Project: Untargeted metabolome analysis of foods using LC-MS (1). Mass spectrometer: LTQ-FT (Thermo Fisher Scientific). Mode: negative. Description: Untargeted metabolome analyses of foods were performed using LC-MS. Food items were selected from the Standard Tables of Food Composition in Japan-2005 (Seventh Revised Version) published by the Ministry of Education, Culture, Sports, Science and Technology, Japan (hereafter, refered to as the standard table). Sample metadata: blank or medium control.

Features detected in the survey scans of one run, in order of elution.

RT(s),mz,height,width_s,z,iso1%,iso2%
4647,424.974,7.4e2,26,-,-,-
4647,341.252,7.4e2,68,-,-,-
4647,229.181,6.6e2,37,-,-,-
4647,329.215,5.2e2,34,-,-,-
4647,484.126,5.2e2,11,-,-,-
4647,343.212,5.1e2,79,-,-,-
4650,371.226,2.2e3,31,-,-,-
4650,690.589,1.0e3,20,-,-,-
4650,311.169,6.0e2,28,-,-,-
4650,596.110,5.6e2,31,-,-,-
4653,313.238,1.2e3,76,-,-,-
4653,343.267,8.9e2,40,-,-,-
4653,331.249,8.6e2,28,-,-,-
4656,490.129,8.9e2,20,-,-,-
4656,620.180,6.7e2,51,-,-,-
4659,789.252,7.9e2,17,-,-,-
4659,448.541,7.8e2,99,-,-,-
4661,784.448,1.2e3,14,-,-,-
4661,519.966,7.1e2,73,-,-,-
4661,613.878,6.5e2,20,-,-,-
4661,213.149,5.8e2,23,-,-,-
4661,563.397,5.8e2,23,-,-,-
4664,407.283,9.3e2,62,-,-,-
4664,467.232,7.3e2,40,-,-,-
4664,354.218,6.6e2,34,-,-,-
4664,341.215,5.6e2,88,-,-,-
4664,357.210,5.0e2,34,-,-,-
4667,690.582,1.6e3,130,-,-,-
4667,285.207,1.6e3,51,-,-,-
4667,447.064,1.5e3,20,-,-,-
4667,359.262,1.3e3,37,-,-,-
4667,1266.986,6.8e2,20,-,-,-
4667,501.017,5.6e2,74,-,-,-
4667,271.191,5.5e2,23,-,-,-
4670,215.165,1.5e3,40,-,-,-
4670,789.235,1.1e3,59,-,-,-
4670,361.223,6.1e2,28,-,-,-
4673,215.165,1.4e3,56,-,-,-
4673,690.556,1.3e3,28,-,-,-
4673,373.045,1.0e3,20,-,-,-
4673,327.218,9.8e2,99,-,-,-
4673,461.234,9.2e2,42,-,-,-
4673,520.090,7.8e2,25,-,-,-
4673,670.715,7.7e2,104,-,-,-
4676,1381.128,1.0e3,51,-,-,-
4678,353.215,2.2e3,175,-,-,-
4678,613.855,1.5e3,34,-,-,-
4678,435.242,1.3e3,48,-,-,-
4678,460.397,8.0e2,73,-,-,-
4678,1365.975,7.3e2,96,-,-,-
4678,502.249,6.9e2,65,-,-,-
4678,409.245,6.1e2,25,-,-,-
4678,395.453,5.5e2,25,-,-,-
4681,371.226,2.1e3,147,-,-,-
4681,502.233,7.1e2,34,-,-,-
4684,1348.940,1.3e3,20,-,-,-
4684,552.473,1.0e3,48,-,-,-
4684,371.066,9.0e2,11,-,-,-
4684,393.268,8.3e2,37,-,-,-
4687,313.238,1.2e3,48,-,-,-
4687,345.228,9.1e2,59,-,-,-
4687,331.231,6.9e2,62,-,-,-
4687,335.205,5.8e2,20,-,-,-
4687,163.863,5.4e2,28,-,-,-
4690,271.191,7.5e2,17,-,-,-
4690,613.822,7.2e2,37,-,-,-
4692,339.236,2.1e3,168,-,-,-
4692,359.262,1.4e3,25,-,-,-
4692,299.204,1.0e3,23,-,-,-
4692,450.226,7.1e2,110,-,-,-
4692,303.199,5.0e2,23,-,-,-
4695,747.871,6.7e2,28,-,-,-
4695,391.234,5.4e2,42,-,-,-
4698,457.203,8.1e2,20,-,-,-
4698,424.991,7.0e2,17,-,-,-
4698,516.728,6.4e2,51,-,-,-
4698,337.133,4.5e2,17,-,-,-
4701,690.595,1.4e3,65,-,-,-
4701,613.865,1.0e3,23,-,-,-
4701,1381.151,7.7e2,11,-,-,-
4704,552.479,9.6e2,48,-,-,-
4704,358.250,8.0e2,45,-,-,-
4704,394.632,7.6e2,17,-,-,-
4704,789.255,7.4e2,20,-,-,-
4704,638.064,7.1e2,23,-,-,-
4704,345.228,6.8e2,68,-,-,-
4704,422.265,5.9e2,57,-,-,-
4704,460.403,5.6e2,17,-,-,-
4704,325.202,4.6e2,88,-,-,-
4707,299.205,1.1e3,31,-,-,-
4707,229.181,5.2e2,17,-,-,-
4712,1109.378,8.9e2,17,-,-,-
4712,424.972,7.6e2,59,-,-,-
4715,435.242,1.1e3,90,-,-,-
4715,394.621,9.8e2,59,-,-,-
4715,241.181,8.1e2,23,-,-,-
4715,844.095,7.6e2,74,-,-,-
4715,536.098,5.7e2,26,-,-,-
4715,409.244,5.6e2,14,-,-,-
4718,690.567,1.3e3,23,-,-,-
